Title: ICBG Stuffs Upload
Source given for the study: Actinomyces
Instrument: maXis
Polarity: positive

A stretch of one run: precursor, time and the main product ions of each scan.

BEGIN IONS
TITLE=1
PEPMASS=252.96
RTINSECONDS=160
253.00 190
252.95 140
238.91 149
236.94 187
235.39 146
234.95 853
230.93 143
229.92 178
229.06 120
219.94 149
218.93 117
216.94 958
213.92 152
199.93 393
198.93 999
198.29 143
194.90 117
191.94 149
187.67 146
185.92 120
181.92 120
180.92 428
179.07 127
157.43 155
156.97 120
150.84 120
145.77 133
133.06 146
132.90 130
123.69 146
116.93 143
76.82 193
74.49 159
58.12 187
50.96 184
50.54 203
END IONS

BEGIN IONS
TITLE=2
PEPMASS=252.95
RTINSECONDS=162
252.96 270
240.91 148
240.44 216
238.92 190
237.92 145
235.96 231
234.95 999
226.64 148
221.92 125
218.97 142
218.94 219
216.94 551
208.93 166
203.92 184
200.92 142
199.92 243
198.93 661
194.92 178
186.93 142
185.90 127
180.93 148
173.94 133
172.93 205
148.10 130
146.97 181
141.09 130
133.91 119
128.88 145
120.95 145
109.00 119
97.99 157
79.54 145
78.85 160
57.08 139
52.07 157
45.07 136
END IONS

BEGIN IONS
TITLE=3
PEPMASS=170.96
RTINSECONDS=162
170.96 343
163.96 430
155.95 262
154.95 379
152.95 627
142.98 226
140.93 357
136.95 306
136.48 372
134.94 496
134.69 299
134.48 408
134.00 561
133.97 408
127.94 365
125.50 168
124.97 518
118.93 350
116.93 999
113.96 343
106.97 314
106.96 314
97.96 467
88.97 328
88.95 124
71.42 379
66.09 387
END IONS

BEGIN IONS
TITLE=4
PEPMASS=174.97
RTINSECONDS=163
174.97 999
171.02 112
169.72 192
164.99 129
159.32 44
158.97 135
158.95 126
158.75 49
157.96 107
156.96 538
154.96 154
151.95 121
150.91 121
145.28 173
143.48 36
142.99 200
138.95 338
134.94 107
134.48 140
134.00 102
133.98 167
132.96 88
128.43 118
123.67 44
121.95 137
120.95 123
110.01 126
97.96 115
93.79 49
81.52 137
81.27 25
78.09 107
77.23 96
76.78 156
59.78 77
END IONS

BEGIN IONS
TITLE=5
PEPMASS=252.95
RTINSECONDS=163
248.95 102
239.94 171
236.95 187
236.93 123
235.96 97
234.96 999
230.93 104
218.94 157
218.91 95
217.94 119
216.94 553
208.93 116
203.92 147
203.39 114
201.95 102
200.93 178
199.93 114
198.93 577
188.03 88
185.93 109
184.94 93
182.91 107
180.94 109
180.92 190
175.90 83
174.06 95
156.98 85
154.98 142
134.94 109
133.71 130
114.69 95
106.95 107
95.23 123
65.04 85
59.21 114
57.42 100
END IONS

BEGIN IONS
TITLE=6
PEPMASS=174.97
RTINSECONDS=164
174.97 435
173.00 165
172.97 305
171.46 220
170.96 180
161.51 115
159.21 120
158.97 275
158.97 135
158.96 285
157.96 145
157.21 35
156.96 999
154.95 185
152.95 180
144.99 220
142.98 225
139.95 240
139.24 45
139.22 115
138.95 724
134.99 275
133.98 300
131.06 185
124.98 170
123.66 195
120.95 245
118.94 170
116.97 175
107.96 305
106.99 180
95.59 190
93.47 175
73.09 225
67.55 240
51.49 175
END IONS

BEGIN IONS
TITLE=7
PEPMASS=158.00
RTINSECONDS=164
152.98 428
152.95 268
143.48 369
142.98 999
138.95 178
136.93 309
134.95 577
133.98 690
128.15 125
126.97 89
124.97 345
116.93 303
116.47 65
115.97 600
109.04 119
107.36 71
106.97 321
99.96 321
98.46 285
97.96 54
90.60 89
69.54 250
63.67 208
57.98 244
END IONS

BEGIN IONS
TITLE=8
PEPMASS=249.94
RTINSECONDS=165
236.94 350
234.95 999
232.95 227
225.85 149
224.93 285
216.94 460
212.66 363
208.43 331
204.00 227
203.92 227
200.32 214
199.93 221
198.93 902
198.60 363
195.91 311
194.98 324
194.90 285
192.93 149
182.94 253
176.93 246
174.99 292
168.92 240
167.91 253
160.91 234
160.32 344
153.52 344
142.06 272
140.92 214
128.95 169
107.92 234
94.11 344
79.87 169
69.49 201
57.11 331
49.57 234
48.61 240
END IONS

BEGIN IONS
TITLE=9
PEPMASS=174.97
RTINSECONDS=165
174.97 210
158.96 149
157.95 156
157.67 164
156.96 640
152.95 139
152.75 128
148.94 146
142.98 174
141.96 135
139.94 135
138.95 999
136.97 174
134.94 142
134.48 153
133.97 164
132.01 171
126.97 146
122.97 92
122.95 132
121.91 146
120.95 156
119.44 135
117.47 210
116.98 124
116.93 167
106.96 178
98.46 160
96.17 132
95.64 213
86.80 174
80.75 142
77.75 149
73.94 160
68.99 164
48.27 114
END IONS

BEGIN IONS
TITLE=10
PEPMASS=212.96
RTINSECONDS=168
212.92 225
209.95 243
204.91 225
200.96 229
179.96 234
179.92 229
173.97 225
173.93 298
172.97 220
168.93 243
166.96 284
161.00 220
159.88 215
157.95 247
152.95 225
152.93 312
146.45 243
142.98 481
139.94 225
136.98 215
134.98 238
134.94 536
134.48 234
133.98 999
127.95 238
125.97 243
125.48 247
124.97 435
120.95 215
116.93 243
116.47 225
115.97 385
107.47 238
106.96 697
97.96 880
92.68 225
END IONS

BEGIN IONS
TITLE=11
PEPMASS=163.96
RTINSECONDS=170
163.96 999
159.03 394
154.94 530
142.98 651
138.97 348
138.96 711
136.95 666
135.97 757
134.94 651
134.48 681
133.98 454
132.90 76
132.18 469
124.97 575
120.93 545
115.97 818
107.46 666
98.98 515
88.95 984
65.82 772
END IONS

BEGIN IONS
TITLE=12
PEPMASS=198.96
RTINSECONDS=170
192.98 202
188.96 152
186.93 130
177.25 107
176.98 233
175.98 202
174.97 694
173.55 134
171.65 175
166.96 282
158.96 358
156.97 322
150.95 116
140.96 264
139.96 179
138.95 999
134.94 264
133.46 273
132.92 193
122.95 412
120.97 152
120.95 367
120.28 152
116.96 309
116.94 143
116.93 179
114.57 215
112.96 188
101.95 148
82.61 161
80.50 166
76.30 202
75.59 76
73.80 121
73.58 130
71.73 161
END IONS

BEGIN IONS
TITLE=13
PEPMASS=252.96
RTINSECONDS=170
252.95 178
252.94 174
236.94 307
235.99 170
234.95 991
230.41 203
221.93 257
218.93 195
217.92 170
216.94 759
214.96 182
208.93 564
203.04 245
200.92 158
199.93 207
198.93 999
194.91 170
189.95 187
189.09 195
183.43 174
182.92 261
168.99 166
164.46 319
143.39 207
139.70 166
138.97 224
126.35 166
115.74 203
104.96 158
102.91 191
90.70 199
77.82 224
76.87 158
71.65 178
54.52 178
48.07 174
END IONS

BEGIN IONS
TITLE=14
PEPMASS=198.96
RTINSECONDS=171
192.98 359
176.99 267
175.98 252
175.00 320
175.00 206
174.97 793
170.96 374
164.38 336
159.96 343
158.98 450
157.96 168
156.96 999
152.95 816
150.96 236
148.96 198
141.97 290
140.96 305
139.94 244
138.96 381
138.95 656
137.52 450
136.81 381
123.12 229
123.03 160
122.95 435
120.95 968
118.92 366
116.93 374
112.07 168
103.10 366
97.14 221
65.26 305
62.12 221
53.39 275
53.38 320
51.10 236
END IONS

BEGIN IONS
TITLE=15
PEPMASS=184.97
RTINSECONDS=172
182.95 132
174.99 132
173.96 162
171.46 176
170.97 143
157.97 92
156.98 143
150.93 176
143.48 231
142.99 209
142.91 103
138.96 132
135.97 235
134.98 209
134.95 118
133.98 360
133.21 136
129.10 132
125.98 140
124.97 999
124.80 220
121.95 140
117.96 209
116.93 349
115.97 231
115.92 140
107.96 176
106.97 209
98.96 217
98.00 158
97.96 353
96.56 140
94.43 136
88.95 180
52.59 140
52.33 195
END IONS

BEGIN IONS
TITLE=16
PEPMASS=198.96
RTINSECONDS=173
192.98 231
178.02 216
177.98 231
176.98 241
175.97 291
174.97 803
174.92 161
170.97 206
158.98 186
157.96 246
157.01 291
156.96 999
152.95 286
140.96 251
139.96 171
138.96 447
136.53 211
134.94 231
133.46 171
128.95 161
124.74 256
122.95 437
120.95 326
116.93 241
113.97 176
113.56 186
111.32 256
107.01 216
100.88 176
89.97 156
88.28 241
87.18 151
87.04 191
75.71 281
53.10 146
52.27 156
END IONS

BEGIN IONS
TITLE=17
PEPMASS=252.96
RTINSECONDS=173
252.96 466
248.85 269
236.98 251
235.95 251
234.95 999
230.96 161
219.94 175
218.91 179
217.94 340
216.94 457
213.93 246
212.94 237
212.91 179
208.93 363
203.94 161
200.93 170
199.92 188
198.93 909
198.87 206
189.94 197
187.41 255
185.93 184
184.97 215
183.92 184
180.92 282
177.90 166
176.89 188
168.94 175
166.93 188
156.98 179
156.00 161
128.96 197
124.95 184
107.08 188
66.42 237
64.10 175
END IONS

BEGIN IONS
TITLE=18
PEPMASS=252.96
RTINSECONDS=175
239.93 120
237.95 154
236.94 224
235.96 106
235.93 123
234.94 999
230.93 111
217.95 132
216.94 400
214.92 130
208.92 154
204.91 171
200.95 101
200.92 214
199.92 106
198.92 296
196.90 147
193.05 108
184.92 106
184.54 104
183.91 123
180.92 101
168.93 111
168.10 118
159.95 123
158.59 116
158.00 101
157.00 132
156.97 214
149.91 120
137.07 108
129.17 113
120.96 135
73.40 149
60.88 125
54.16 111
END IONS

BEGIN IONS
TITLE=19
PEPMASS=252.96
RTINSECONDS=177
252.96 237
242.88 154
237.95 173
236.95 340
235.95 266
234.95 983
231.13 176
230.93 208
221.93 202
218.95 173
217.93 154
216.94 999
212.92 157
209.94 166
208.94 288
208.80 173
204.91 154
203.45 195
201.96 163
198.93 579
196.02 154
191.94 166
183.91 183
181.93 150
180.92 205
176.40 163
170.92 154
168.92 166
155.92 150
147.93 221
140.92 176
119.05 154
114.09 157
113.07 154
106.86 144
104.77 205
END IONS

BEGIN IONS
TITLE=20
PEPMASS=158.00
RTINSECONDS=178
152.96 383
145.48 389
143.98 633
142.98 523
140.95 180
139.96 203
138.93 192
135.99 168
135.28 273
134.98 285
134.94 250
134.47 308
133.98 999
131.12 285
128.98 261
125.47 244
124.97 656
123.96 279
123.24 221
120.96 244
120.93 151
117.97 325
116.97 226
116.93 500
115.97 523
107.00 151
106.96 337
104.96 232
100.93 157
97.97 529
91.25 314
88.96 349
80.82 221
72.23 256
65.59 192
46.62 192
END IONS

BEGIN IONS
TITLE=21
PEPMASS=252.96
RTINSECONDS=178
237.95 181
236.94 181
235.94 181
234.95 999
230.92 214
222.93 173
218.93 173
216.93 597
212.93 140
208.93 162
200.95 251
199.92 192
198.93 376
195.91 166
186.93 140
185.92 136
183.92 151
183.68 147
182.64 159
180.92 151
174.99 166
173.41 206
168.92 147
158.94 136
152.04 151
149.14 151
138.97 162
116.38 140
107.52 144
105.68 173
91.54 159
89.87 229
87.76 151
71.65 184
54.75 162
54.36 159
END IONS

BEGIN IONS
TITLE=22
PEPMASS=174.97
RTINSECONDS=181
175.06 92
174.97 488
172.96 336
157.96 191
156.96 999
148.94 175
146.01 275
142.98 442
140.82 252
140.18 76
139.10 69
138.95 625
137.45 374
135.12 244
135.00 480
134.95 412
134.00 420
124.98 267
120.94 427
116.47 343
115.97 389
115.49 275
106.97 389
100.44 374
92.20 435
67.09 168
60.69 259
END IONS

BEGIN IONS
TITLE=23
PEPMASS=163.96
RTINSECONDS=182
142.98 428
138.95 285
134.98 446
134.94 392
133.98 999
125.97 294
124.97 571
118.96 285
115.97 401
106.96 562
98.51 214
97.96 419
88.95 660
74.32 473
END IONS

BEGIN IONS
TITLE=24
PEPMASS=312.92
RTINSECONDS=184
312.92 253
296.93 324
294.92 999
286.91 292
285.14 246
278.95 370
277.90 597
276.96 292
276.91 500
276.62 279
269.92 415
266.38 292
264.90 279
260.92 389
259.90 253
258.90 688
244.98 272
241.88 324
238.88 311
236.91 266
236.86 337
233.42 324
228.39 266
227.90 298
224.89 266
210.92 279
209.88 285
205.89 324
202.88 337
192.91 240
168.78 279
168.65 208
156.88 305
105.03 279
89.10 389
78.79 298
END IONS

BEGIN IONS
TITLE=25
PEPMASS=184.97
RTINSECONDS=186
178.92 283
174.97 475
172.96 289
164.96 704
164.95 409
158.98 235
156.96 572
154.96 253
143.98 337
142.98 337
141.96 241
138.96 289
134.95 271
134.48 283
133.98 999
125.79 241
124.97 578
123.48 223
122.96 235
122.83 217
120.94 283
120.94 295
116.94 259
115.97 295
114.96 205
108.46 650
107.96 229
106.97 505
103.67 271
101.96 301
98.46 307
97.98 295
97.96 295
88.96 325
85.74 301
54.47 205
END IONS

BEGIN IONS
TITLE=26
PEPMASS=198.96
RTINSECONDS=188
186.93 185
176.97 456
175.97 234
174.98 432
171.93 222
169.01 339
164.44 308
158.99 296
158.97 308
157.96 278
156.97 999
152.95 185
151.48 234
148.97 173
144.09 130
141.96 173
140.96 697
139.95 191
138.95 857
136.96 314
133.23 240
131.97 222
131.43 284
122.95 160
122.86 204
118.95 296
117.83 191
113.62 166
112.16 345
106.65 197
99.24 222
92.75 191
82.80 185
60.49 345
56.33 222
48.06 173
END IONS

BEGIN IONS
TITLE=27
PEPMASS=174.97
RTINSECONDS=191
174.97 999
172.96 222
168.97 176
166.94 210
164.46 231
163.96 176
158.96 189
157.96 483
156.96 445
156.93 185
152.49 201
151.99 193
147.97 210
144.83 206
143.99 193
143.46 180
142.98 206
140.96 420
139.95 533
138.95 999
133.98 508
125.47 168
125.07 218
122.95 269
121.94 206
120.94 516
118.97 201
118.94 180
116.93 172
115.97 189
106.08 189
104.95 201
97.96 432
84.01 206
83.75 176
47.54 168
END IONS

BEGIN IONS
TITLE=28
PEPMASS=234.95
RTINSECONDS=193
235.04 676
234.92 689
232.86 591
218.93 464
216.95 746
214.93 746
211.18 464
210.92 436
208.93 633
204.19 788
203.93 718
200.93 647
199.93 689
198.93 619
197.32 520
182.90 760
175.14 549
169.41 605
168.97 577
168.93 999
164.93 816
160.91 520
157.76 422
150.91 464
145.61 788
143.00 647
137.03 816
132.91 577
120.96 647
116.94 788
113.96 464
107.05 535
104.99 732
104.96 464
104.22 703
55.98 464
END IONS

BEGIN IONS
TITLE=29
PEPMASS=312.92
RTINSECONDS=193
307.50 328
297.90 267
296.93 374
295.91 305
294.92 999
288.92 359
283.88 297
278.90 343
277.91 320
277.39 244
276.91 633
273.91 290
268.90 397
261.90 236
261.43 511
260.92 366
258.90 290
251.91 328
246.92 320
245.87 412
240.88 374
237.68 297
234.37 366
233.68 175
222.94 359
217.39 236
216.40 343
211.90 343
197.10 282
195.87 389
190.95 320
174.90 236
151.32 351
122.89 236
119.65 259
54.59 244
END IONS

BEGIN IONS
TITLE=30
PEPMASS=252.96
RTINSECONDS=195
252.94 229
236.94 449
235.94 199
234.95 408
234.90 199
232.97 280
232.93 209
230.92 459
217.42 260
216.94 974
210.92 189
205.95 280
203.94 229
203.84 184
200.92 209
199.92 245
198.93 999
194.89 214
191.90 311
186.94 224
185.91 240
183.91 219
181.92 214
180.92 392
173.22 224
164.98 219
161.95 270
146.84 240
124.64 224
123.76 219
116.93 265
116.39 178
83.05 255
69.39 250
61.80 209
59.26 341
END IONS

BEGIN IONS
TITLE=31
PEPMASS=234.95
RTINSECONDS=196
234.95 999
226.97 162
226.64 231
218.94 329
216.95 439
214.95 243
213.32 179
206.02 179
204.84 196
201.96 266
200.92 185
198.99 185
198.93 427
197.95 318
196.97 243
186.93 214
185.05 318
184.97 497
180.91 266
175.91 289
174.97 243
173.95 202
164.92 370
157.94 237
150.96 370
150.91 214
146.91 329
136.97 231
132.90 202
119.02 179
100.91 243
97.99 248
92.47 202
91.96 196
60.29 173
53.23 289
END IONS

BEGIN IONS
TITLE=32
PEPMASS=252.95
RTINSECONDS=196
252.95 452
236.94 212
234.95 882
231.44 268
230.94 352
225.47 279
218.93 229
217.96 240
216.94 553
208.93 206
204.91 268
200.93 474
199.93 218
198.93 999
190.93 223
183.92 206
183.45 234
182.92 218
180.91 201
178.92 262
173.93 340
168.98 223
163.96 296
163.57 240
158.92 502
149.06 273
148.83 201
141.02 301
132.60 234
130.93 246
126.60 268
120.95 268
106.93 285
82.74 218
55.81 229
50.03 212
END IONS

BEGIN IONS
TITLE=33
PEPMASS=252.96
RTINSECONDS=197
252.96 295
235.94 507
234.95 875
229.05 202
222.42 310
221.93 373
218.97 285
218.93 197
217.94 212
217.92 228
216.93 513
202.95 300
200.93 388
199.93 357
198.96 223
198.96 290
198.92 999
198.16 228
194.92 269
191.92 290
186.94 238
180.92 280
176.45 248
165.98 305
163.93 264
159.52 269
134.94 207
128.04 217
123.42 202
120.95 228
102.09 248
82.12 212
79.83 223
63.33 197
59.55 274
59.27 223
END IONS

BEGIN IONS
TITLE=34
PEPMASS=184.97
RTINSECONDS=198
170.96 131
166.97 141
166.95 124
163.96 162
162.01 155
159.00 159
156.97 258
152.95 201
145.95 138
143.98 60
142.98 999
141.30 173
140.96 145
138.96 71
138.94 131
134.99 346
134.95 131
134.90 85
133.98 614
126.97 205
125.47 166
124.97 194
122.96 141
117.97 148
116.93 124
115.97 505
107.46 191
106.96 353
101.95 138
99.96 166
97.96 180
89.45 194
88.95 357
85.55 162
81.93 95
73.82 124
END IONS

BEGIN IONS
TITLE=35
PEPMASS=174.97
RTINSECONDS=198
174.98 999
168.96 210
162.45 171
158.98 236
157.96 141
157.00 261
156.96 356
153.95 206
152.94 180
145.74 150
144.02 34
140.96 197
139.95 236
139.21 107
138.95 347
136.93 214
133.98 124
131.48 219
126.00 219
125.53 146
118.96 159
116.93 399
116.14 43
115.99 197
106.99 240
106.96 154
98.96 232
98.11 141
93.84 146
66.24 240
46.37 201
END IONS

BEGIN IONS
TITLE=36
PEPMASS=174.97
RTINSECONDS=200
175.06 59
174.98 999
168.92 202
161.05 189
160.85 111
158.98 215
158.96 300
156.96 888
154.89 229
146.97 444
142.99 307
142.90 104
140.94 242
139.95 222
138.95 457
134.99 229
133.98 411
127.94 261
122.96 268
122.09 313
120.94 287
118.93 274
117.51 366
116.93 229
116.47 111
107.57 176
102.62 189
98.20 281
97.68 274
94.90 235
88.95 281
82.34 372
75.29 229
70.44 261
68.25 333
60.50 255
END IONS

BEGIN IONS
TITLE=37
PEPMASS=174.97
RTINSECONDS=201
174.97 999
174.86 258
164.45 299
159.00 180
157.97 232
157.11 180
156.96 185
156.43 299
154.47 268
152.95 283
147.11 108
143.95 355
143.58 98
142.19 165
140.96 520
138.95 458
136.93 196
133.97 288
127.89 185
125.98 242
125.48 273
124.88 268
122.95 211
121.51 227
120.95 221
118.94 62
116.98 36
116.93 165
116.51 82
116.00 77
115.98 149
114.97 216
106.96 196
98.96 304
82.38 330
END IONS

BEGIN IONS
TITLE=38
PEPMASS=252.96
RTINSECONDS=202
252.96 537
248.94 229
246.89 218
240.44 393
239.93 308
236.94 473
234.95 999
232.96 271
225.87 282
216.94 733
209.96 255
209.02 213
208.92 468
208.44 239
204.00 223
201.92 441
200.96 287
198.93 765
196.95 271
188.84 229
186.41 298
181.92 260
180.91 207
180.29 276
171.46 308
166.93 266
158.90 239
156.97 229
140.92 244
134.90 260
132.90 223
130.72 223
129.96 213
121.61 213
116.93 234
50.04 292
END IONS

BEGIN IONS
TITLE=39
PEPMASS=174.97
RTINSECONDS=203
175.01 171
174.97 567
172.98 156
170.98 142
163.97 211
158.97 298
157.97 138
156.96 999
156.71 138
154.95 171
152.95 145
152.93 153
150.95 142
148.94 120
142.99 207
140.95 153
138.95 367
136.00 203
134.94 149
134.49 218
133.98 726
125.47 185
124.98 211
124.04 160
123.94 145
123.50 171
119.97 167
118.23 127
117.93 142
116.93 193
115.97 153
109.58 214
106.97 258
97.00 134
84.20 236
49.51 127
END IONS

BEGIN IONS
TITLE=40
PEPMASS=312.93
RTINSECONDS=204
312.93 181
296.91 263
296.87 251
295.92 210
294.92 818
289.45 269
288.92 275
287.90 257
286.91 234
281.39 345
278.89 321
277.91 333
276.91 999
269.93 193
263.93 222
260.59 269
259.90 240
258.93 140
258.89 245
254.93 199
251.06 421
250.92 146
249.89 269
242.90 199
238.88 269
229.87 280
224.90 251
215.88 251
206.90 175
204.91 210
155.99 263
154.10 315
149.05 350
142.08 304
136.59 391
85.63 240
END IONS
